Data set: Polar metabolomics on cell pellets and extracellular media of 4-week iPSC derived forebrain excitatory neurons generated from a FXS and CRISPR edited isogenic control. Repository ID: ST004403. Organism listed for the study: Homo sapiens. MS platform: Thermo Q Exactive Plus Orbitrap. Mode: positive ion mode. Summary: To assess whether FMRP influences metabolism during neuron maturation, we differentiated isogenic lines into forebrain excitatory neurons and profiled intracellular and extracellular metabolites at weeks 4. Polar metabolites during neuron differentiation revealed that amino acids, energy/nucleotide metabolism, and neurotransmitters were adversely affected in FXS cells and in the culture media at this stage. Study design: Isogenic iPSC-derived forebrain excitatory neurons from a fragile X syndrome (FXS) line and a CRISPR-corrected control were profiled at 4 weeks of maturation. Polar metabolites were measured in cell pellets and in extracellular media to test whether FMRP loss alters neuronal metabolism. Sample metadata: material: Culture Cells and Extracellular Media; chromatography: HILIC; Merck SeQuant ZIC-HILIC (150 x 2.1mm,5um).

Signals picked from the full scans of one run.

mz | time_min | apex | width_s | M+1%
218.895 | 14.85 | 4.0e4 | 12 | -
204.088 | 14.85 | 3.9e4 | 14 | -
98.080 | 14.85 | 3.3e4 | 13 | -
182.118 | 14.87 | 4.8e4 | 44 | -
121.973 | 14.87 | 3.4e4 | 41 | -
212.106 | 14.87 | 3.3e4 | 30 | -
195.113 | 14.92 | 3.1e4 | 10 | -
123.117 | 14.92 | 2.9e4 | 9 | -
226.180 | 14.94 | 4.5e4 | 17 | -
311.269 | 14.94 | 3.8e4 | 20 | -
254.175 | 14.94 | 3.5e4 | 32 | -
198.149 | 14.97 | 3.6e4 | 17 | -
213.149 | 14.97 | 3.2e4 | 25 | -
87.045 | 14.99 | 5.4e4 | 126 | -
161.092 | 14.99 | 4.5e4 | 16 | -
200.165 | 14.99 | 4.1e4 | 38 | -
175.098 | 15.02 | 5.8e4 | 103 | -
185.184 | 15.02 | 3.7e4 | 19 | -
209.190 | 15.02 | 3.6e4 | 19 | -
297.960 | 15.04 | 1.1e5 | 142 | -
220.920 | 15.04 | 2.9e4 | 17 | -
160.116 | 15.06 | 5.6e4 | 107 | -
178.098 | 15.06 | 5.3e4 | 59 | -
110.097 | 15.06 | 3.6e4 | 30 | -
115.070 | 15.06 | 3.3e4 | 15 | -
217.950 | 15.09 | 4.2e4 | 17 | -
222.098 | 15.09 | 4.0e4 | 19 | -
183.149 | 15.09 | 3.7e4 | 17 | -
172.146 | 15.09 | 3.5e4 | 45 | -
105.103 | 15.09 | 3.4e4 | 12 | -
225.196 | 15.09 | 3.2e4 | 20 | -
202.918 | 15.11 | 6.6e4 | 164 | -
184.108 | 15.11 | 3.7e4 | 23 | -
173.092 | 15.14 | 4.3e4 | 104 | -
133.086 | 15.14 | 4.3e4 | 61 | -
204.123 | 15.14 | 3.2e4 | 15 | -
204.088 | 15.16 | 4.4e4 | 12 | -
209.154 | 15.16 | 4.4e4 | 94 | -
199.015 | 15.16 | 3.5e4 | 14 | -
183.113 | 15.19 | 5.2e4 | 54 | -
274.057 | 15.19 | 4.8e4 | 46 | -
123.007 | 15.19 | 4.6e4 | 29 | -
185.129 | 15.19 | 4.5e4 | 20 | -
126.075 | 15.19 | 4.0e4 | 25 | -
206.190 | 15.19 | 3.9e4 | 15 | -
192.102 | 15.19 | 3.7e4 | 12 | -
128.090 | 15.19 | 3.6e4 | 36 | -
398.265 | 15.19 | 3.2e4 | 10 | -
115.076 | 15.21 | 4.8e4 | 35 | -
260.072 | 15.21 | 3.7e4 | 6 | -
139.075 | 15.23 | 4.5e4 | 26 | -
326.280 | 15.23 | 4.2e4 | 36 | -
135.117 | 15.23 | 3.7e4 | 23 | -
244.934 | 15.23 | 3.6e4 | 12 | -
224.165 | 15.23 | 3.2e4 | 13 | -
181.031 | 15.26 | 8.7e4 | 158 | -
221.017 | 15.26 | 6.6e4 | 162 | -
194.154 | 15.26 | 4.9e4 | 80 | -
215.158 | 15.26 | 4.5e4 | 70 | -
260.912 | 15.26 | 4.5e4 | 49 | -
232.170 | 15.26 | 4.2e4 | 20 | -
284.206 | 15.26 | 4.0e4 | 41 | -
212.085 | 15.26 | 3.8e4 | 12 | -
150.066 | 15.26 | 3.4e4 | 12 | -
195.974 | 15.28 | 7.3e4 | 120 | -
196.126 | 15.28 | 4.4e4 | 33 | -
256.984 | 15.28 | 4.2e4 | 41 | -
122.007 | 15.31 | 2.5e5 | 184 | -
122.970 | 15.31 | 4.6e4 | 67 | -
160.965 | 15.31 | 4.6e4 | 33 | -
83.050 | 15.31 | 4.1e4 | 72 | -
122.060 | 15.31 | 3.9e4 | 20 | -
182.081 | 15.31 | 3.4e4 | 22 | -
171.138 | 15.31 | 3.3e4 | 10 | -
137.984 | 15.33 | 1.5e5 | 165 | -
375.937 | 15.33 | 8.1e4 | 112 | -
273.960 | 15.33 | 5.1e4 | 61 | -
200.165 | 15.33 | 4.4e4 | 25 | -
237.196 | 15.33 | 4.0e4 | 32 | -
351.937 | 15.35 | 7.5e4 | 87 | -
200.128 | 15.35 | 5.1e4 | 133 | -
174.149 | 15.35 | 4.5e4 | 36 | -
198.001 | 15.38 | 5.3e4 | 126 | -
212.106 | 15.38 | 3.8e4 | 19 | -
251.200 | 15.38 | 3.7e4 | 23 | -
107.071 | 15.45 | 5.3e4 | 84 | -
103.131 | 15.45 | 3.5e4 | 19 | -
178.086 | 15.48 | 5.1e4 | 42 | -
164.921 | 15.48 | 3.7e4 | 15 | -
141.077 | 15.48 | 3.4e4 | 17 | -
194.154 | 15.50 | 5.7e4 | 13 | -
161.092 | 15.50 | 4.9e4 | 15 | -
199.015 | 15.50 | 4.1e4 | 25 | -
162.929 | 15.52 | 8.1e4 | 158 | -
214.099 | 15.52 | 5.8e4 | 170 | -
213.149 | 15.52 | 4.8e4 | 48 | -
159.100 | 15.52 | 4.3e4 | 12 | -
200.201 | 15.52 | 4.2e4 | 33 | -
452.881 | 15.55 | 9.0e4 | 78 | -
286.310 | 15.55 | 4.7e4 | 99 | -
112.062 | 15.55 | 3.7e4 | 23 | -
209.139 | 15.55 | 3.6e4 | 25 | -
112.040 | 15.55 | 3.3e4 | 10 | -
179.990 | 15.55 | 3.2e4 | 20 | -
219.983 | 15.57 | 5.9e4 | 83 | -
238.180 | 15.57 | 5.2e4 | 174 | -
211.097 | 15.57 | 4.5e4 | 55 | -
235.180 | 15.57 | 4.2e4 | 44 | -
190.144 | 15.57 | 3.4e4 | 12 | -
132.077 | 15.60 | 6.9e4 | 75 | -
187.108 | 15.60 | 5.7e4 | 186 | -
195.088 | 15.60 | 5.3e4 | 67 | -
185.129 | 15.60 | 3.8e4 | 16 | -
143.118 | 15.62 | 4.0e4 | 32 | -
234.149 | 15.62 | 3.9e4 | 20 | -
192.175 | 15.62 | 3.2e4 | 15 | -
438.841 | 15.65 | 5.9e4 | 115 | -
168.066 | 15.65 | 4.8e4 | 45 | -
204.123 | 15.65 | 4.2e4 | 19 | -
140.021 | 15.65 | 3.4e4 | 9 | -
197.017 | 15.67 | 9.0e4 | 104 | -
221.023 | 15.67 | 5.6e4 | 149 | -
274.994 | 15.67 | 5.4e4 | 65 | -
192.138 | 15.67 | 4.8e4 | 41 | -
240.143 | 15.67 | 3.4e4 | 7 | -
220.206 | 15.69 | 4.7e4 | 33 | -
121.084 | 15.69 | 4.6e4 | 10 | -
183.975 | 15.69 | 4.6e4 | 9 | -
237.196 | 15.69 | 4.4e4 | 15 | -
227.164 | 15.69 | 3.9e4 | 10 | -
85.040 | 15.69 | 3.6e4 | 16 | -
290.269 | 15.72 | 4.8e4 | 57 | -
313.176 | 15.72 | 4.4e4 | 55 | -
261.946 | 15.72 | 4.0e4 | 19 | -
209.165 | 15.72 | 3.9e4 | 23 | -
220.170 | 15.72 | 3.0e4 | 6 | -
218.896 | 15.74 | 4.4e4 | 54 | -
218.955 | 15.74 | 4.4e4 | 7 | -
187.144 | 15.74 | 3.9e4 | 28 | -
208.170 | 15.74 | 3.7e4 | 14 | -
374.903 | 15.77 | 1.5e5 | 142 | -
284.207 | 15.77 | 5.7e4 | 54 | -
212.085 | 15.77 | 4.4e4 | 20 | -
150.066 | 15.77 | 4.3e4 | 26 | -
159.157 | 15.77 | 3.5e4 | 28 | -
168.069 | 15.79 | 1.3e5 | 12 | -
161.999 | 15.79 | 6.4e4 | 171 | -
182.093 | 15.79 | 6.0e4 | 168 | -
186.124 | 15.79 | 5.0e4 | 64 | -
121.973 | 15.79 | 4.2e4 | 19 | -
115.076 | 15.79 | 4.2e4 | 15 | -
226.180 | 15.79 | 3.7e4 | 19 | -
206.190 | 15.79 | 3.4e4 | 19 | -
230.175 | 15.81 | 5.0e4 | 75 | -
126.103 | 15.81 | 4.8e4 | 77 | -
383.217 | 15.81 | 4.5e4 | 38 | -
429.279 | 15.81 | 3.8e4 | 26 | -
256.983 | 15.81 | 3.8e4 | 9 | -
149.096 | 15.84 | 5.0e4 | 45 | -
582.272 | 15.84 | 4.8e4 | 19 | -
136.112 | 15.84 | 3.9e4 | 39 | -
164.093 | 15.86 | 5.1e4 | 15 | -
141.091 | 15.86 | 4.6e4 | 86 | -
203.184 | 15.86 | 3.4e4 | 16 | -
227.937 | 15.86 | 3.4e4 | 22 | -
170.081 | 15.89 | 6.0e4 | 45 | -
309.227 | 15.89 | 5.4e4 | 160 | -
79.042 | 15.89 | 5.4e4 | 23 | -
194.154 | 15.89 | 3.9e4 | 9 | -
212.033 | 15.91 | 6.8e4 | 74 | -
172.146 | 15.91 | 4.9e4 | 22 | -
191.180 | 15.91 | 4.3e4 | 39 | -
178.086 | 15.91 | 3.9e4 | 9 | -
126.075 | 15.93 | 4.8e4 | 35 | -
176.092 | 15.93 | 4.1e4 | 10 | -
217.191 | 15.93 | 3.8e4 | 22 | -
150.128 | 15.93 | 3.1e4 | 10 | -
160.965 | 15.96 | 7.2e4 | 48 | -
197.129 | 15.96 | 4.6e4 | 30 | -
242.914 | 15.98 | 5.6e4 | 9 | -
241.180 | 15.98 | 5.3e4 | 113 | -
297.242 | 15.98 | 3.8e4 | 9 | -
204.123 | 15.98 | 3.6e4 | 12 | -
120.973 | 16.01 | 2.6e5 | 181 | -
202.922 | 16.01 | 2.1e5 | 71 | -
284.927 | 16.01 | 5.7e4 | 68 | -
139.098 | 16.01 | 4.9e4 | 28 | -
202.144 | 16.01 | 3.8e4 | 22 | -
234.149 | 16.01 | 3.5e4 | 10 | -
226.936 | 16.03 | 3.0e5 | 48 | -
186.912 | 16.03 | 1.1e5 | 42 | -
378.874 | 16.03 | 5.0e4 | 62 | -
140.959 | 16.03 | 4.7e4 | 16 | -
190.144 | 16.03 | 3.6e4 | 16 | -
296.918 | 16.03 | 3.5e4 | 10 | -
140.021 | 16.03 | 3.4e4 | 6 | -
114.105 | 16.06 | 4.9e4 | 16 | -
178.086 | 16.06 | 4.6e4 | 12 | -
260.912 | 16.06 | 4.4e4 | 19 | -
600.283 | 16.06 | 3.6e4 | 12 | -
